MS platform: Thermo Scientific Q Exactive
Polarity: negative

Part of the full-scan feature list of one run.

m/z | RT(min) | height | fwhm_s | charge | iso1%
347.171 | 1.93 | 1.1e5 | 3 | - | -
211.134 | 1.93 | 1.0e5 | 4 | - | -
402.359 | 1.93 | 1.0e5 | 2 | - | -
241.181 | 1.93 | 1.0e5 | 2 | - | -
241.108 | 1.93 | 9.9e4 | 3 | - | -
253.218 | 1.93 | 9.9e4 | 4 | - | -
257.103 | 1.93 | 9.8e4 | 2 | - | -
227.129 | 1.93 | 9.7e4 | 4 | - | -
405.213 | 1.93 | 9.7e4 | 3 | - | -
391.198 | 1.93 | 9.5e4 | 3 | - | -
234.150 | 1.93 | 9.4e4 | 2 | - | -
381.169 | 1.93 | 9.4e4 | 2 | - | -
353.138 | 1.93 | 9.4e4 | 3 | - | -
239.129 | 1.93 | 8.6e4 | 3 | - | -
373.187 | 1.93 | 7.9e4 | 3 | - | -
213.186 | 1.93 | 7.9e4 | 3 | - | -
357.192 | 1.93 | 7.8e4 | 2 | - | -
217.108 | 1.93 | 7.5e4 | 3 | - | -
359.208 | 1.93 | 7.2e4 | 2 | - | -
275.150 | 1.93 | 7.2e4 | 3 | - | -
303.182 | 1.93 | 7.0e4 | 2 | - | -
165.056 | 1.93 | 6.9e4 | 4 | - | -
185.155 | 1.93 | 6.7e4 | 7 | - | -
361.187 | 1.93 | 6.4e4 | 5 | - | -
321.156 | 1.93 | 6.0e4 | 8 | - | -
153.092 | 1.93 | 5.6e4 | 6 | - | -
377.218 | 1.93 | 5.5e4 | 3 | - | -
139.077 | 1.93 | 5.4e4 | 7 | - | -
149.061 | 1.93 | 5.3e4 | 32 | - | -
225.113 | 1.93 | 4.6e4 | 4 | - | -
406.346 | 1.93 | 4.4e4 | 2 | - | -
530.302 | 1.94 | 3.3e5 | 3 | 1 | 26
215.093 | 1.94 | 3.2e5 | 3 | - | -
319.176 | 1.94 | 2.9e5 | 3 | - | -
375.034 | 1.94 | 2.8e5 | 2 | - | -
339.145 | 1.94 | 2.7e5 | 3 | - | -
163.077 | 1.94 | 2.7e5 | 3 | - | -
317.161 | 1.94 | 2.5e5 | 4 | - | -
347.153 | 1.94 | 2.5e5 | 3 | - | -
393.045 | 1.94 | 2.4e5 | 2 | - | -
558.333 | 1.94 | 2.3e5 | 3 | - | -
331.176 | 1.94 | 2.2e5 | 3 | - | -
578.346 | 1.94 | 2.0e5 | 3 | - | -
480.310 | 1.94 | 1.9e5 | 3 | - | -
333.092 | 1.94 | 1.9e5 | 2 | - | -
192.049 | 1.94 | 1.9e5 | 2 | - | -
578.302 | 1.94 | 1.8e5 | 3 | 1 | 29
145.087 | 1.94 | 1.8e5 | 2 | - | -
229.108 | 1.94 | 1.7e5 | 2 | - | -
278.153 | 1.94 | 1.7e5 | 2 | - | -
159.030 | 1.94 | 1.7e5 | 2 | - | -
296.082 | 1.94 | 1.6e5 | 2 | - | -
315.145 | 1.94 | 1.5e5 | 3 | - | -
333.156 | 1.94 | 1.4e5 | 3 | - | -
243.124 | 1.94 | 1.4e5 | 3 | - | -
333.192 | 1.94 | 1.4e5 | 2 | - | -
599.320 | 1.94 | 1.4e5 | 3 | - | -
201.113 | 1.94 | 1.4e5 | 2 | - | -
315.175 | 1.94 | 1.3e5 | 2 | - | -
277.129 | 1.94 | 1.2e5 | 4 | - | -
351.166 | 1.94 | 1.2e5 | 2 | - | -
381.192 | 1.94 | 1.2e5 | 2 | - | -
271.119 | 1.94 | 1.1e5 | 2 | - | -
335.171 | 1.94 | 1.1e5 | 3 | - | -
375.203 | 1.94 | 1.1e5 | 4 | - | -
173.118 | 1.94 | 1.1e5 | 4 | - | -
389.218 | 1.94 | 1.1e5 | 2 | - | -
554.302 | 1.94 | 1.0e5 | 3 | - | -
287.150 | 1.94 | 1.0e5 | 3 | - | -
245.139 | 1.94 | 9.8e4 | 3 | - | -
257.140 | 1.94 | 9.6e4 | 3 | - | -
307.140 | 1.94 | 9.6e4 | 2 | - | -
275.114 | 1.94 | 9.6e4 | 2 | - | -
289.129 | 1.94 | 9.5e4 | 3 | - | -
512.269 | 1.94 | 9.5e4 | 2 | - | -
164.035 | 1.94 | 9.1e4 | 2 | - | -
345.192 | 1.94 | 8.8e4 | 3 | - | -
500.278 | 1.94 | 8.8e4 | 2 | - | -
303.145 | 1.94 | 8.6e4 | 3 | - | -
285.135 | 1.94 | 8.6e4 | 3 | - | -
619.289 | 1.94 | 8.4e4 | 3 | - | -
452.278 | 1.94 | 8.4e4 | 2 | - | -
365.182 | 1.94 | 8.2e4 | 2 | - | -
179.035 | 1.94 | 8.2e4 | 2 | - | -
188.035 | 1.94 | 8.2e4 | 4 | - | -
231.087 | 1.94 | 8.1e4 | 2 | - | -
133.992 | 1.94 | 8.1e4 | 2 | - | -
201.077 | 1.94 | 8.0e4 | 4 | - | -
213.113 | 1.94 | 7.8e4 | 4 | - | -
361.224 | 1.94 | 7.5e4 | 3 | - | -
172.098 | 1.94 | 7.3e4 | 20 | - | -
580.362 | 1.94 | 7.1e4 | 3 | - | -
94.965 | 1.94 | 7.0e4 | 12 | - | -
387.203 | 1.94 | 6.8e4 | 4 | - | -
393.213 | 1.94 | 6.2e4 | 3 | - | -
345.156 | 1.94 | 5.9e4 | 2 | - | -
343.176 | 1.94 | 5.9e4 | 4 | - | -
211.098 | 1.94 | 5.8e4 | 5 | - | -
349.187 | 1.94 | 5.7e4 | 3 | - | -
766.539 | 1.94 | 5.5e4 | 5 | - | -
120.987 | 1.94 | 4.6e4 | 12 | - | -
261.134 | 1.94 | 4.4e4 | 6 | - | -
98.967 | 1.95 | 3.1e5 | 17 | - | -
885.549 | 1.95 | 2.7e5 | 4 | 1 | 55
305.161 | 1.95 | 2.5e5 | 5 | 1 | 14
816.531 | 1.95 | 2.3e5 | 5 | 1 | 45
816.575 | 1.95 | 1.9e5 | 5 | 1 | 50
124.992 | 1.95 | 1.8e5 | 8 | - | -
145.051 | 1.95 | 1.3e5 | 4 | - | -
810.529 | 1.95 | 1.3e5 | 5 | 1 | 52
171.832 | 1.95 | 1.2e5 | 5 | - | -
792.531 | 1.95 | 1.2e5 | 4 | 1 | 43
187.061 | 1.95 | 8.5e4 | 4 | - | -
147.066 | 1.95 | 8.2e4 | 3 | - | -
834.529 | 1.95 | 5.8e4 | 4 | - | -
738.508 | 1.95 | 5.3e4 | 5 | - | -
245.103 | 1.95 | 5.2e4 | 17 | - | -
247.119 | 1.95 | 3.6e4 | 9 | - | -
170.082 | 1.95 | 3.6e4 | 6 | - | -
136.863 | 1.96 | 2.7e5 | 21 | - | -
132.900 | 1.96 | 2.1e5 | 6 | - | -
866.591 | 1.96 | 5.9e4 | 5 | - | -
530.279 | 1.96 | 5.0e4 | 9 | - | -
167.035 | 1.96 | 5.0e4 | 12 | - | -
182.013 | 1.96 | 4.9e4 | 2 | - | -
117.929 | 1.96 | 4.6e4 | 4 | - | -
166.835 | 1.97 | 1.8e5 | 18 | - | -
868.607 | 1.97 | 1.4e5 | 5 | 1 | 53
168.832 | 1.97 | 6.5e4 | 19 | - | -
509.123 | 1.97 | 5.8e4 | 4 | - | -
844.607 | 1.97 | 5.2e4 | 3 | - | -
138.860 | 1.97 | 4.4e4 | 21 | - | -
127.874 | 1.97 | 3.6e4 | 18 | - | -
105.961 | 1.97 | 3.3e4 | 19 | - | -
164.838 | 1.98 | 1.6e5 | 17 | - | -
177.860 | 1.98 | 5.2e4 | 19 | - | -
192.067 | 1.99 | 1.7e5 | 10 | - | -
166.836 | 1.99 | 1.3e5 | 15 | - | -
180.860 | 1.99 | 8.1e4 | 19 | - | -
174.861 | 1.99 | 4.4e4 | 19 | - | -
179.860 | 1.99 | 3.2e4 | 17 | - | -
154.869 | 1.99 | 2.9e4 | 17 | - | -
165.837 | 2.00 | 8.1e4 | 20 | - | -
203.023 | 2.00 | 4.3e4 | 23 | - | -
121.944 | 2.01 | 3.3e4 | 18 | - | -
182.861 | 2.01 | 2.9e4 | 18 | - | -
140.963 | 2.02 | 1.7e5 | 18 | - | -
141.071 | 2.02 | 1.5e5 | 10 | - | -
178.859 | 2.02 | 5.0e4 | 19 | - | -
238.913 | 2.02 | 3.2e4 | 17 | - | -
163.840 | 2.03 | 8.9e4 | 20 | - | -
194.906 | 2.03 | 4.8e4 | 14 | - | -
136.893 | 2.03 | 4.3e4 | 17 | - | -
227.023 | 2.03 | 4.2e4 | 13 | - | -
114.936 | 2.03 | 3.0e4 | 13 | - | -
99.009 | 2.04 | 7.4e4 | 3 | - | -
153.869 | 2.05 | 2.4e5 | 21 | - | -
155.866 | 2.05 | 1.6e5 | 20 | - | -
150.887 | 2.05 | 5.1e4 | 15 | - | -
268.801 | 2.05 | 3.4e4 | 14 | - | -
148.028 | 2.05 | 2.9e4 | 15 | - | -
125.899 | 2.06 | 2.1e5 | 21 | - | -
234.976 | 2.06 | 5.7e4 | 17 | - | -
146.966 | 2.06 | 5.5e4 | 11 | - | -
267.054 | 2.06 | 5.0e4 | 9 | - | -
194.956 | 2.06 | 4.5e4 | 43 | - | -
276.978 | 2.06 | 3.4e4 | 14 | - | -
234.931 | 2.06 | 3.3e4 | 20 | - | -
130.017 | 2.06 | 3.2e4 | 13 | - | -
157.863 | 2.06 | 2.8e4 | 18 | - | -
201.802 | 2.07 | 1.9e5 | 22 | - | -
119.017 | 2.07 | 9.3e4 | 25 | - | -
259.816 | 2.07 | 5.2e4 | 17 | - | -
199.954 | 2.07 | 4.7e4 | 38 | - | -
202.026 | 2.07 | 4.2e4 | 19 | - | -
125.900 | 2.08 | 2.9e5 | 21 | - | -
127.897 | 2.08 | 1.1e5 | 19 | - | -
127.001 | 2.08 | 8.6e4 | 18 | - | -
223.020 | 2.08 | 8.4e4 | 14 | - | -
90.019 | 2.08 | 6.0e4 | 23 | - | -
198.808 | 2.08 | 5.0e4 | 18 | - | -
76.012 | 2.08 | 3.1e4 | 18 | - | -
209.949 | 2.09 | 1.4e5 | 7 | - | -
159.905 | 2.09 | 7.5e4 | 12 | - | -
152.884 | 2.09 | 5.2e4 | 17 | - | -
218.006 | 2.09 | 4.3e4 | 21 | - | -
156.866 | 2.09 | 4.0e4 | 18 | - | -
252.942 | 2.10 | 1.9e5 | 40 | - | -
196.811 | 2.11 | 4.2e4 | 18 | - | -
127.997 | 2.11 | 3.3e4 | 14 | - | -
176.961 | 2.12 | 1.8e5 | 23 | - | -
173.968 | 2.12 | 1.2e5 | 22 | - | -
254.939 | 2.12 | 7.5e4 | 32 | - | -
131.014 | 2.12 | 3.8e4 | 15 | - | -
208.935 | 2.12 | 3.0e4 | 38 | - | -
197.958 | 2.13 | 1.2e5 | 39 | - | -
251.945 | 2.13 | 4.0e4 | 38 | - | -
78.959 | 2.13 | 3.0e4 | 37 | - | -
218.031 | 2.13 | 2.9e4 | 19 | - | -
178.051 | 2.14 | 2.2e5 | 11 | 1 | 10
